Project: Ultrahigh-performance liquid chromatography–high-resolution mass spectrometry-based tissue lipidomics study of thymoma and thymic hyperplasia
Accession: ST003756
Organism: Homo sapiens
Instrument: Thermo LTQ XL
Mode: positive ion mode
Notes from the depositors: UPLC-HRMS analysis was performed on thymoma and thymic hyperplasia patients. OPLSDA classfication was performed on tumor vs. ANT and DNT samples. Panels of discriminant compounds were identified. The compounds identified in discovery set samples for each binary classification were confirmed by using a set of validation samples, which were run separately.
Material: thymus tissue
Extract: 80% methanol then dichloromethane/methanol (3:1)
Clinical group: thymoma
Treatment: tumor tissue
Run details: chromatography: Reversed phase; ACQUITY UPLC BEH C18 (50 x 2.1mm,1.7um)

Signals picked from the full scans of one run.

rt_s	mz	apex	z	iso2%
413	782.441	4.8e4	3	-
413	198.739	2.9e4	-	-
413	782.178	1.6e4	-	-
413	782.960	1.6e4	1	-
414	784.618	3.8e4	-	-
414	782.720	3.7e4	-	-
414	809.536	2.6e4	-	-
414	808.472	2.4e4	1	-
414	808.706	2.0e4	-	-
414	808.736	1.9e4	1	-
414	429.200	1.6e4	-	-
414	782.168	1.4e4	-	-
414	783.797	1.4e4	-	-
414	586.517	1.3e4	-	-
414	733.593	1.3e4	-	-
414	782.071	1.2e4	-	-
414	176.797	1.0e4	-	-
415	808.672	3.5e4	1	-
415	782.295	2.0e4	2	-
415	198.857	1.9e4	-	-
415	783.811	1.7e4	3	-
415	732.506	1.2e4	-	-
415	198.979	1.1e4	-	-
415	176.685	9.8e3	-	-
415	782.642	7.4e4	-	-
415	198.741	2.3e4	-	-
415	782.253	2.0e4	1	-
415	808.315	1.3e4	2	-
415	965.693	1.1e4	-	-
415	198.985	1.1e4	-	-
416	202.148	3.2e4	2	-
416	809.638	2.8e4	-	-
416	808.381	1.9e4	3	-
416	754.575	1.7e4	-	-
416	742.573	1.4e4	-	-
416	732.493	1.2e4	-	-
416	809.779	1.1e4	-	-
416	783.377	1.0e4	-	-
416	782.976	9.8e3	-	-
417	782.514	6.0e4	-	-
417	811.609	3.1e4	-	-
417	830.562	2.3e4	1	-
417	732.615	1.4e4	-	-
418	809.552	7.2e4	-	-
418	808.501	3.7e4	1	-
418	808.692	2.7e4	1	-
418	732.593	2.0e4	-	-
418	703.547	1.8e4	-	-
418	202.399	1.6e4	-	-
418	924.551	1.6e4	1	-
418	808.368	1.1e4	-	-
419	790.571	5.2e4	1	-
419	661.525	3.2e4	1	-
419	904.587	3.0e4	1	23
419	429.192	1.4e4	-	-
419	781.618	1.1e4	-	-
419	884.614	1.0e4	-	-
420	755.606	1.3e4	-	-
421	102.127	9.7e4	-	-
421	928.586	1.3e4	-	-
421	780.587	1.2e4	-	-
421	808.750	1.2e4	-	-
422	808.544	8.6e4	-	-
422	783.533	3.7e4	-	-
423	792.570	2.7e4	1	-
423	758.661	2.7e4	-	-
423	750.564	2.7e4	1	-
423	195.747	1.0e4	-	-
424	930.605	1.1e4	-	-
424	781.551	3.0e4	-	-
424	802.591	1.3e4	-	-
425	759.417	2.9e4	-	-
426	759.495	5.0e4	-	-
426	758.361	3.4e4	2	-
426	758.297	3.1e4	-	-
426	758.837	2.9e4	2	-
426	758.321	2.8e4	1	39
426	874.534	2.6e4	1	-
426	759.789	2.1e4	-	-
426	758.260	2.0e4	1	65
426	759.184	1.9e4	-	-
426	760.804	1.5e4	2	-
426	759.198	1.5e4	-	-
426	758.030	1.4e4	-	-
426	759.235	1.3e4	-	-
426	760.061	1.1e4	-	-
426	198.731	1.0e4	-	-
427	758.672	1.1e5	1	17
427	758.476	9.8e4	1	-
427	759.624	8.1e4	1	-
427	758.203	2.9e4	1	-
427	760.530	2.8e4	-	-
427	758.312	2.7e4	-	-
427	758.250	2.4e4	1	-
427	758.071	1.7e4	-	-
427	758.221	1.7e4	-	-
427	846.540	1.4e4	-	-
427	752.540	1.4e4	-	-
427	769.557	1.3e4	2	-
427	759.122	1.3e4	-	-
